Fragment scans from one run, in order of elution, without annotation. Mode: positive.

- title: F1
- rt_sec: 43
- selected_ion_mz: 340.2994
340.2988 : 318
322.2871 : 134
226.1889 : 998
208.1802 : 943
198.1571 : 398
180.1443 : 151
168.1815 : 349
140.1498 : 857
121.1030 : 134
112.1174 : 134
109.1066 : 146
97.1047 : 107
95.0906 : 213
84.0470 : 140
83.0886 : 134
82.0669 : 107
81.0706 : 527
70.0667 : 1000
69.0727 : 134
67.0554 : 315
58.0309 : 134
55.0573 : 134
//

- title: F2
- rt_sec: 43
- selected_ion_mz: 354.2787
308.2714 : 499
279.1187 : 299
262.2601 : 299
226.1868 : 299
208.1802 : 1000
140.1515 : 299
121.1061 : 200
119.0916 : 200
109.1037 : 299
107.0859 : 299
105.0754 : 299
98.0612 : 299
97.1005 : 299
95.0864 : 615
93.0758 : 200
91.0585 : 200
81.0706 : 499
79.0524 : 200
74.0243 : 299
69.0716 : 200
67.0565 : 499
55.0563 : 399
//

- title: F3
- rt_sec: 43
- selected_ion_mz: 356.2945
338.2822 : 166
310.2807 : 175
292.2778 : 166
275.1135 : 132
274.1027 : 166
272.2398 : 99
262.2623 : 99
262.0348 : 1000
261.0325 : 570
206.1615 : 99
198.0740 : 99
153.0082 : 99
133.1064 : 99
119.0901 : 99
109.1008 : 99
97.1033 : 99
95.0906 : 166
83.0886 : 99
81.0718 : 99
74.0256 : 99
69.0716 : 99
67.0530 : 99
//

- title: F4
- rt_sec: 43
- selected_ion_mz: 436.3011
265.2592 : 349
247.2551 : 143
155.0139 : 1000
149.1373 : 47
135.1197 : 124
123.1219 : 47
121.1045 : 126
111.0855 : 58
109.1037 : 58
98.9861 : 119
97.1061 : 47
95.0892 : 47
83.0873 : 71
81.0718 : 124
69.0727 : 47
67.0600 : 47
//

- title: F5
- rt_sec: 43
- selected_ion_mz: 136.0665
136.0689 : 392
119.0380 : 1000
109.0553 : 51
94.0424 : 105
92.0267 : 156
82.0441 : 41
67.0301 : 81
65.0169 : 45
//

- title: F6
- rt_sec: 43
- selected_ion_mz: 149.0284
149.0258 : 82
144.0532 : 109
143.0799 : 54
126.0395 : 161
121.0443 : 135
113.0345 : 1000
112.0237 : 281
99.0281 : 54
93.0338 : 188
65.0384 : 930
//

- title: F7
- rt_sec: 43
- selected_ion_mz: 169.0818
169.0812 : 1000
142.0714 : 35
115.0576 : 79
104.0536 : 7
98.0529 : 14
96.0454 : 48
82.0670 : 7
81.0491 : 21
77.9330 : 7
74.0171 : 7
68.0545 : 7
66.9185 : 7
66.0453 : 7
65.0407 : 14
62.9084 : 7
58.0673 : 14
57.0703 : 14
55.0188 : 7
54.0360 : 14
45.0364 : 7
43.0204 : 7
41.0371 : 14
//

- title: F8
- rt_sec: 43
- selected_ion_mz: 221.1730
169.0776 : 66
158.0664 : 69
122.1011 : 61
107.0539 : 77
105.0711 : 748
104.0536 : 59
74.0606 : 59
72.0821 : 1000
61.0102 : 305
56.0493 : 266
55.0563 : 231
//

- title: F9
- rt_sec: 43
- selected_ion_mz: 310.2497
310.2461 : 1000
292.2370 : 390
282.2526 : 198
236.1349 : 248
180.0726 : 248
130.0693 : 198
122.1026 : 149
121.1061 : 198
114.0573 : 198
110.0615 : 149
107.0903 : 198
105.0711 : 149
101.0649 : 149
97.0659 : 149
95.0878 : 198
93.0745 : 198
83.0886 : 149
81.0731 : 149
72.0845 : 149
67.0542 : 198
57.0692 : 248
55.0553 : 149
//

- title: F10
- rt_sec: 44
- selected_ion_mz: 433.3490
433.3535 : 73
289.2273 : 261
271.2183 : 253
253.1996 : 53
147.0679 : 67
136.0869 : 226
135.0838 : 582
129.0583 : 110
120.0906 : 595
119.0916 : 1000
107.0844 : 81
85.0304 : 53
69.0319 : 67
//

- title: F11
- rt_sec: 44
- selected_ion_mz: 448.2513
297.1489 : 275
279.1258 : 145
244.1425 : 73
151.0761 : 217
150.0311 : 109
149.0309 : 73
147.0679 : 109
136.0885 : 109
135.0854 : 248
133.0659 : 1000
129.0599 : 73
125.0993 : 73
120.0921 : 145
119.0855 : 591
117.0743 : 73
111.0456 : 73
107.0888 : 73
103.0397 : 73
95.0906 : 73
81.0352 : 145
71.0880 : 73
69.0342 : 109
//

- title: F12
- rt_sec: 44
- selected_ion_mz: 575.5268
575.5262 : 1000
265.2661 : 71
247.2508 : 13
237.2289 : 47
219.2200 : 11
151.1521 : 13
149.1390 : 19
137.1398 : 11
135.1197 : 49
133.0676 : 11
123.1204 : 34
121.1046 : 21
111.1211 : 13
109.1052 : 22
107.0888 : 11
97.1033 : 39
95.0851 : 52
83.0886 : 39
81.0706 : 43
69.0716 : 35
67.0565 : 20
57.0714 : 16
//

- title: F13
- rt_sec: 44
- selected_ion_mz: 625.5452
625.5461 : 1000
575.5330 : 255
393.3213 : 31
339.3041 : 292
269.2407 : 23
265.2592 : 40
203.1859 : 73
149.1425 : 17
136.0640 : 40
135.1181 : 32
133.1113 : 17
121.1030 : 19
119.0886 : 45
117.0727 : 17
109.1081 : 18
107.0874 : 30
95.0892 : 37
91.0532 : 22
83.0861 : 17
81.0731 : 26
69.0716 : 22
67.0565 : 24
//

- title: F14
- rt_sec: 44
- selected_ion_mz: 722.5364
722.5343 : 1000
705.5042 : 356
625.5461 : 292
579.3660 : 33
339.2989 : 82
335.2700 : 62
309.2024 : 37
291.2432 : 100
265.1768 : 41
255.1646 : 23
247.2176 : 28
221.1489 : 23
191.1128 : 23
177.1202 : 107
175.1041 : 28
165.0938 : 23
133.0903 : 167
131.0714 : 49
127.1479 : 23
89.0594 : 101
87.0444 : 28
71.0857 : 23
//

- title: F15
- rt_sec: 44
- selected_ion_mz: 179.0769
151.0467 : 75
144.0549 : 150
137.0707 : 187
136.0246 : 75
126.0379 : 292
121.0319 : 112
120.0798 : 75
119.0548 : 112
113.0330 : 1000
112.0237 : 187
109.0656 : 75
105.0754 : 75
91.0572 : 150
82.0415 : 75
81.0693 : 75
80.0489 : 75
73.0290 : 75
70.9956 : 75
67.0600 : 112
59.0502 : 75
//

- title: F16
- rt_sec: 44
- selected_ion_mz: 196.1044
137.0641 : 565
136.0804 : 686
119.0533 : 560
118.0678 : 41
107.0510 : 50
91.0559 : 1000
//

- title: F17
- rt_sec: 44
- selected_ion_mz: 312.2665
294.2538 : 125
288.2959 : 231
208.1762 : 125
198.1591 : 530
180.1443 : 673
162.1278 : 156
152.1455 : 94
140.1465 : 1000
135.1197 : 125
112.1174 : 156
106.0877 : 125
98.0988 : 125
95.0878 : 156
93.0718 : 94
88.0767 : 94
84.0458 : 236
83.0861 : 94
81.0706 : 451
70.0656 : 702
67.0554 : 125
58.0330 : 125
55.0563 : 94
//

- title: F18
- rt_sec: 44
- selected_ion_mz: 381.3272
355.0751 : 383
347.2692 : 68
346.2878 : 91
329.2576 : 155
311.2470 : 41
274.1075 : 79
273.1032 : 155
261.0371 : 1000
257.1079 : 55
197.0706 : 55
181.0792 : 41
153.0065 : 55
141.0748 : 41
135.1214 : 68
133.1081 : 55
131.0955 : 55
121.1046 : 55
119.0901 : 55
109.1037 : 41
97.1047 : 41
93.0731 : 41
81.0706 : 41
//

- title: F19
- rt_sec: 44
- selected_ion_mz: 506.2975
129.0583 : 49
119.0886 : 1000
111.0471 : 42
//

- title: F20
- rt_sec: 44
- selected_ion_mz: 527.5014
527.4999 : 1000
509.4904 : 110
491.4696 : 29
318.3157 : 36
300.3042 : 111
282.2951 : 26
271.2484 : 291
119.0870 : 82
60.0458 : 51
//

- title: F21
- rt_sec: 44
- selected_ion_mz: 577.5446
577.5441 : 1000
527.4999 : 22
265.2615 : 28
247.2552 : 7
239.2484 : 27
149.1373 : 6
137.1349 : 8
135.1181 : 7
123.1188 : 11
121.1030 : 9
111.1182 : 12
109.1037 : 23
97.1047 : 16
95.0892 : 34
85.1030 : 13
83.0886 : 19
81.0706 : 17
71.0880 : 17
69.0704 : 10
67.0565 : 7
57.0714 : 11
//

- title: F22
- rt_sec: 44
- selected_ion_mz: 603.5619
603.5599 : 1000
577.5408 : 301
265.2615 : 79
247.2530 : 19
135.1181 : 17
121.1046 : 25
109.1037 : 19
97.1033 : 17
95.0878 : 33
83.0886 : 19
81.0719 : 23
69.0728 : 13
//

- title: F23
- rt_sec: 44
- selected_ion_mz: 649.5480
649.5509 : 441
603.5564 : 1000
265.2615 : 57
//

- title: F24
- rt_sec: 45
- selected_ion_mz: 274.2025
144.0852 : 1000
86.0989 : 395
69.0715 : 58
//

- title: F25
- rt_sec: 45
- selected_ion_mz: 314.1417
314.1420 : 1000
197.0783 : 958
182.0923 : 827
170.0639 : 55
144.0869 : 99
95.0878 : 55
69.0715 : 55
//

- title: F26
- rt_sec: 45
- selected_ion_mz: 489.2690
314.1470 : 67
204.0822 : 45
201.1735 : 45
197.0803 : 121
182.0847 : 45
169.0300 : 67
159.0963 : 45
133.1032 : 45
121.1030 : 45
119.0900 : 1000
81.0377 : 45
//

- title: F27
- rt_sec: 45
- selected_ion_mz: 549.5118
549.5087 : 1000
265.2591 : 31
239.2461 : 38
237.2266 : 22
211.2104 : 54
151.1520 : 11
149.1355 : 14
137.1348 : 21
135.1213 : 21
123.1218 : 37
121.1060 : 43
111.1211 : 33
109.1037 : 58
97.1033 : 34
95.0864 : 66
85.1042 : 31
83.0860 : 35
81.0706 : 42
71.0892 : 24
69.0715 : 30
67.0565 : 22
57.0703 : 23
//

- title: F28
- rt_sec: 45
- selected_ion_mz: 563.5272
563.5192 : 508
549.5120 : 1000
265.2659 : 51
239.2461 : 55
121.1045 : 40
111.1196 : 42
109.1022 : 56
95.0892 : 62
83.0860 : 49
//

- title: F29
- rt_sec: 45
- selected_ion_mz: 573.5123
573.5081 : 1000
563.5325 : 120
263.2441 : 54
245.2327 : 24
237.2288 : 60
161.1361 : 18
151.1520 : 18
149.1390 : 18
137.1381 : 18
135.1213 : 30
133.1048 : 18
123.1187 : 66
121.1045 : 50
111.1181 : 18
109.1037 : 35
97.1074 : 18
95.0864 : 78
93.0717 : 18
83.0886 : 24
81.0706 : 49
79.0536 : 18
67.0553 : 40
//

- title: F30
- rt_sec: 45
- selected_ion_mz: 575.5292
575.5259 : 1000
573.5115 : 18
265.2591 : 49
247.2484 : 17
237.2266 : 40
219.2177 : 18
149.1355 : 16
137.1381 : 10
135.1180 : 28
123.1218 : 17
121.1030 : 39
111.1181 : 15
109.1022 : 25
97.1033 : 20
95.0892 : 43
93.0717 : 8
83.0886 : 29
81.0718 : 34
71.0856 : 9
69.0692 : 18
67.0565 : 20
57.0703 : 8
//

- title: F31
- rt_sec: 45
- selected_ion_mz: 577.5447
577.5438 : 1000
575.5259 : 86
265.2659 : 28
247.2484 : 14
239.2440 : 26
165.1678 : 7
149.1355 : 7
137.1348 : 8
135.1213 : 12
123.1187 : 14
121.1030 : 13
111.1211 : 7
109.1037 : 24
97.1019 : 21
95.0864 : 39
85.1016 : 16
83.0860 : 19
81.0706 : 24
71.0868 : 20
69.0692 : 14
67.0542 : 9
57.0713 : 10
//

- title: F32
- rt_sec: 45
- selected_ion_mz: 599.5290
599.5232 : 193
577.5370 : 1000
95.0864 : 46
//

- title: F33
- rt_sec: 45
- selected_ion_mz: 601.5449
601.5380 : 1000
599.5198 : 148
265.2636 : 51
161.1361 : 38
153.1334 : 25
151.1503 : 25
149.1424 : 25
135.1196 : 25
123.1172 : 38
121.1030 : 38
119.0885 : 25
113.1016 : 25
111.1211 : 25
109.1022 : 76
95.0864 : 51
93.0744 : 38
83.0950 : 25
81.0706 : 51
79.0523 : 25
69.0704 : 38
67.0565 : 38
43.0545 : 25
//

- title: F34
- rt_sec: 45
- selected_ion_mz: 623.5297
623.5263 : 1000
605.4254 : 206
601.5380 : 568
575.3607 : 72
339.2987 : 72
337.2799 : 72
313.2832 : 72
269.3305 : 72
162.1205 : 36
161.1022 : 36
159.0751 : 36
157.0802 : 36
149.0978 : 36
147.1206 : 72
134.9122 : 72
129.0710 : 72
119.0916 : 72
105.0739 : 72
97.1033 : 72
95.0864 : 72
81.0706 : 72
67.0565 : 72
//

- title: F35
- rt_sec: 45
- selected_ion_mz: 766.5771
749.5348 : 281
623.5369 : 46
623.3824 : 46
577.5438 : 1000
291.2383 : 46
177.1183 : 57
133.0886 : 118
//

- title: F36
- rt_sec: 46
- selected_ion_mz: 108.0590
81.0466 : 1000
54.0360 : 172
//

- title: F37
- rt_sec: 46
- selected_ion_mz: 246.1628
229.1322 : 111
200.1563 : 332
166.1646 : 68
142.1635 : 1000
116.0562 : 243
105.0048 : 232
101.0437 : 185
99.0281 : 69
95.0878 : 80
88.0239 : 119
86.9919 : 457
83.0874 : 444
81.0719 : 847
79.0561 : 72
76.0243 : 255
74.0074 : 102
69.0716 : 797
67.0565 : 431
58.9963 : 792
57.0714 : 181
55.0563 : 386
41.0389 : 84
//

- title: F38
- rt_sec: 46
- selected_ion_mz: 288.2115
271.1836 : 107
242.2052 : 453
184.2131 : 1000
142.1618 : 292
116.0562 : 324
109.1037 : 242
106.0877 : 246
105.0005 : 133
101.0437 : 252
97.1033 : 261
95.0878 : 449
88.0767 : 141
87.0286 : 519
83.0887 : 507
81.0706 : 475
76.0231 : 279
72.0809 : 94
69.0704 : 545
67.0565 : 287
58.9973 : 339
57.0724 : 230
55.0553 : 281
//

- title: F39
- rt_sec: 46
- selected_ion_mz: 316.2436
270.2402 : 375
242.2008 : 111
212.2433 : 1000
184.2131 : 306
116.0546 : 96
109.1081 : 131
105.0034 : 96
101.0479 : 96
97.1061 : 173
95.0878 : 365
87.0273 : 418
86.1003 : 96
83.0899 : 199
81.0719 : 184
76.0219 : 223
72.0845 : 96
71.0880 : 185
69.0704 : 476
67.0542 : 149
58.9963 : 96
57.0714 : 96
55.0542 : 96
//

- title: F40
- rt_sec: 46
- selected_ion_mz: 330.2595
330.2606 : 519
313.2362 : 146
312.1253 : 1000
284.2513 : 441
241.2067 : 183
226.2588 : 688
210.1967 : 146
182.0886 : 251
157.1419 : 146
120.0691 : 183
109.1008 : 201
97.1020 : 183
95.0865 : 487
87.0286 : 324
86.1003 : 291
83.0848 : 201
81.0731 : 367
71.0869 : 219
69.0716 : 288
67.0531 : 316
57.0692 : 146
55.0563 : 110
//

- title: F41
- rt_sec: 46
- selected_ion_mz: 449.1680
449.1646 : 118
431.3255 : 57
413.3192 : 43
393.0983 : 1000
344.2744 : 43
337.0376 : 619
305.2292 : 43
298.2644 : 43
289.2321 : 111
287.2065 : 57
271.2229 : 117
269.1969 : 147
260.9985 : 57
251.1910 : 43
240.2756 : 57
163.0202 : 57
147.1207 : 43
136.0804 : 72
97.1033 : 43
57.0714 : 43
//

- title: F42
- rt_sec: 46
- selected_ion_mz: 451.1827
451.1893 : 529
433.1721 : 551
395.1211 : 697
393.1011 : 284
387.2023 : 415
377.1033 : 557
369.2007 : 118
347.0990 : 118
339.2989 : 302
339.0582 : 157
337.0402 : 196
331.1475 : 1000
175.0186 : 118
169.0337 : 157
165.0361 : 196
154.1229 : 79
135.1295 : 79
121.1030 : 79
117.0119 : 79
89.0647 : 118
83.0528 : 79
57.0746 : 79
//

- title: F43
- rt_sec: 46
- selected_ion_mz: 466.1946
449.1706 : 188
395.3083 : 40
395.1183 : 40
393.0983 : 1000
387.2106 : 40
377.1143 : 61
337.0324 : 161
331.1475 : 40
300.2993 : 61
281.1558 : 40
259.1310 : 40
241.1150 : 40
209.1304 : 40
197.0863 : 40
182.0924 : 40
173.0867 : 40
155.0770 : 101
135.0854 : 40
111.0515 : 40
87.0470 : 40
86.0625 : 40
69.0342 : 101
//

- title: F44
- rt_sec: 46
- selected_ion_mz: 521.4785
521.4813 : 1000
449.1616 : 135
393.1178 : 81
237.2376 : 81
211.2146 : 81
209.1974 : 81
137.1349 : 81
135.1214 : 108
123.1204 : 135
121.1030 : 81
109.1023 : 135
107.0874 : 81
105.0725 : 418
97.1033 : 135
95.0906 : 135
89.0620 : 108
85.1017 : 108
83.0887 : 108
81.0706 : 81
71.0880 : 81
69.0728 : 81
57.0714 : 81
//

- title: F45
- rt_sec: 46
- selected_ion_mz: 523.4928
523.4890 : 1000
521.4877 : 167
505.4097 : 83
505.2454 : 83
489.4279 : 83
438.0471 : 83
246.1669 : 83
239.2376 : 125
212.2228 : 83
211.2126 : 83
182.0886 : 83
133.0919 : 42
123.1235 : 125
119.0870 : 125
109.1067 : 125
99.1176 : 83
95.0892 : 167
85.1030 : 167
81.0719 : 125
71.0857 : 125
69.0728 : 83
57.0714 : 83
//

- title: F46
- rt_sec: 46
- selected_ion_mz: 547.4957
547.4980 : 1000
523.4955 : 107
237.2311 : 107
139.0622 : 43
135.1181 : 107
125.1355 : 43
123.1204 : 64
121.1046 : 64
120.0906 : 43
111.1211 : 64
109.1052 : 86
107.0830 : 43
97.1033 : 107
95.0865 : 164
93.0745 : 43
86.1042 : 64
83.0887 : 64
81.0719 : 64
69.0716 : 86
67.0542 : 43
57.0714 : 43
55.0563 : 43
//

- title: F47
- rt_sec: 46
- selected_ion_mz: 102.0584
84.0483 : 224
74.0255 : 1000
60.0458 : 86
56.0514 : 728
46.0311 : 113
44.0506 : 171
43.0204 : 145
41.0397 : 54
//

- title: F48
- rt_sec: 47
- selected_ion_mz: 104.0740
44.0515 : 1000
//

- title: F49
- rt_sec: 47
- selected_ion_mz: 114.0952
114.0962 : 600
96.0826 : 136
86.0976 : 45
81.0592 : 45
80.0501 : 45
79.0573 : 227
77.0410 : 181
72.0868 : 91
71.0513 : 91
70.0656 : 91
69.0704 : 1000
68.0533 : 91
65.0418 : 45
60.0708 : 45
56.0535 : 45
55.0553 : 571
53.0396 : 91
44.9948 : 45
44.0142 : 757
43.0554 : 227
42.0333 : 45
41.0397 : 728
//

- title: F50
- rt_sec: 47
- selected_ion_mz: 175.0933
158.0628 : 84
157.0837 : 74
132.0481 : 962
130.0692 : 1000
104.0521 : 136
103.0568 : 62
77.0386 : 54
//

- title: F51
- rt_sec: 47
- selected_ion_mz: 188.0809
170.0676 : 930
152.0571 : 541
140.0583 : 358
139.0506 : 1000
138.0415 : 109
132.0481 : 167
130.0676 : 81
107.0757 : 203
106.0703 : 96
99.0294 : 330
97.0133 : 45
85.0122 : 45
65.0384 : 127
58.9962 : 88
//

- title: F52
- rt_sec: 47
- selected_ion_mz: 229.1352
182.0923 : 398
170.0621 : 678
152.0657 : 239
139.0522 : 398
130.0885 : 239
124.1125 : 239
111.0826 : 239
107.0873 : 239
96.0908 : 318
95.0905 : 239
93.0717 : 318
92.0617 : 318
91.0572 : 318
83.0886 : 640
81.0744 : 318
69.0715 : 1000
68.0591 : 239
67.0565 : 398
58.9995 : 159
58.0651 : 159
55.0573 : 398
43.0582 : 159
//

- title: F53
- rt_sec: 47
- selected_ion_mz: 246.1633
229.1321 : 84
200.1522 : 296
142.1635 : 1000
123.1187 : 88
116.0561 : 232
105.0019 : 228
101.0436 : 186
99.0280 : 94
95.0892 : 74
88.0226 : 91
86.9919 : 609
83.0873 : 406
81.0718 : 932
79.0548 : 85
76.0218 : 278
74.0062 : 87
69.0715 : 829
67.0565 : 416
58.9962 : 855
57.0713 : 166
55.0542 : 404
41.0397 : 98
//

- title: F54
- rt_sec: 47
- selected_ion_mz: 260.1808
214.1700 : 355
200.1582 : 249
156.1779 : 701
144.0852 : 725
142.1635 : 1000
116.0576 : 311
105.0048 : 465
95.0905 : 249
90.0368 : 186
87.0273 : 834
83.0886 : 891
81.0706 : 901
76.0231 : 186
73.0145 : 186
72.0832 : 311
71.0844 : 186
69.0704 : 837
67.0553 : 436
61.0134 : 249
58.9962 : 612
57.0724 : 186
55.0553 : 458
//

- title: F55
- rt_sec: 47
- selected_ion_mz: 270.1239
270.1268 : 1000
252.1094 : 491
242.1285 : 685
224.1160 : 177
214.1289 : 115
210.1945 : 115
209.0896 : 86
150.0620 : 174
144.0903 : 86
131.0697 : 86
123.0688 : 283
105.0393 : 115
95.0905 : 57
94.0655 : 57
91.0572 : 271
89.0647 : 57
87.0443 : 143
83.0873 : 57
69.0739 : 57
59.0470 : 57
56.0503 : 57
45.0345 : 115
//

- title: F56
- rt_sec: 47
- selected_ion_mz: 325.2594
291.2047 : 433
255.1847 : 433
252.1116 : 433
154.1315 : 433
145.1059 : 722
135.1164 : 577
133.1032 : 433
121.1030 : 722
110.1056 : 289
107.0902 : 289
105.0696 : 289
95.0864 : 722
93.0704 : 433
91.0558 : 433
83.0502 : 289
81.0706 : 1000
75.0508 : 289
73.0650 : 289
69.0715 : 289
67.0553 : 289
59.0491 : 433
57.0703 : 289
//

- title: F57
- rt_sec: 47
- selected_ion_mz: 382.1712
382.1662 : 135
250.1229 : 1000
194.0537 : 181
182.0563 : 439
//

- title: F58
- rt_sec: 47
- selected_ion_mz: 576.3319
455.2370 : 257
387.3044 : 1000
382.1689 : 182
374.1778 : 224
356.1775 : 883
287.1515 : 317
282.1911 : 145
250.1184 : 516
203.1457 : 145
194.0655 : 182
187.1160 : 109
183.1197 : 73
182.0525 : 240
174.0623 : 109
163.1547 : 73
147.1155 : 73
133.0902 : 109
89.0607 : 73
86.0989 : 207
81.0680 : 73
72.0820 : 182
60.0480 : 73
//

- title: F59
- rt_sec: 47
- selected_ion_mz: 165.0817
152.9041 : 84
140.9363 : 84
120.0876 : 1000
111.0145 : 84
107.0350 : 84
104.8738 : 84
103.0611 : 421
93.0705 : 168
92.0496 : 168
91.0573 : 168
86.0990 : 84
85.0343 : 168
77.0423 : 168
69.0366 : 337
65.0396 : 84
55.0553 : 84
53.0407 : 84
47.0069 : 84
45.0364 : 84
43.0195 : 84
42.0324 : 84
41.0362 : 84
//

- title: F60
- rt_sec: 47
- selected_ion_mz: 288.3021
288.3032 : 1000
274.2844 : 331
270.2911 : 101
256.2749 : 69
106.0892 : 136
102.0947 : 40
88.0780 : 172
85.1043 : 14
71.0869 : 34
70.0668 : 71
57.0714 : 56
43.0554 : 20
//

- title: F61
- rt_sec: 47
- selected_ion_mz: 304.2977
302.3193 : 1000
284.3082 : 106
256.2749 : 52
122.0840 : 49
106.0892 : 46
88.0780 : 52
//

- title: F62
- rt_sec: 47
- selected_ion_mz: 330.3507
330.3527 : 1000
312.3365 : 98
304.3166 : 10
286.3165 : 13
256.2704 : 10
198.0840 : 8
106.0892 : 66
102.0961 : 18
88.0767 : 77
85.1030 : 5
71.0881 : 17
70.0668 : 23
57.0724 : 22
43.0554 : 10
//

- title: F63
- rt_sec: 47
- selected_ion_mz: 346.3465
346.3481 : 1000
330.3552 : 36
328.3378 : 40
284.3082 : 905
102.0932 : 50
88.0780 : 97
//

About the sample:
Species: Homo sapiens
Acquired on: ABI Sciex 6600 TripleTOF
Sample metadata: strain: MCF-7; genotype: YEATS6 knockdown; material: breast cancer cells; chromatography: Reversed phase; ACQUITY UPLC BEH Amide (100 x 2.1mm,1.7um)
Title: Untargeted metabolomic profile in control and YEATS4 knockdown MCF-7 cells
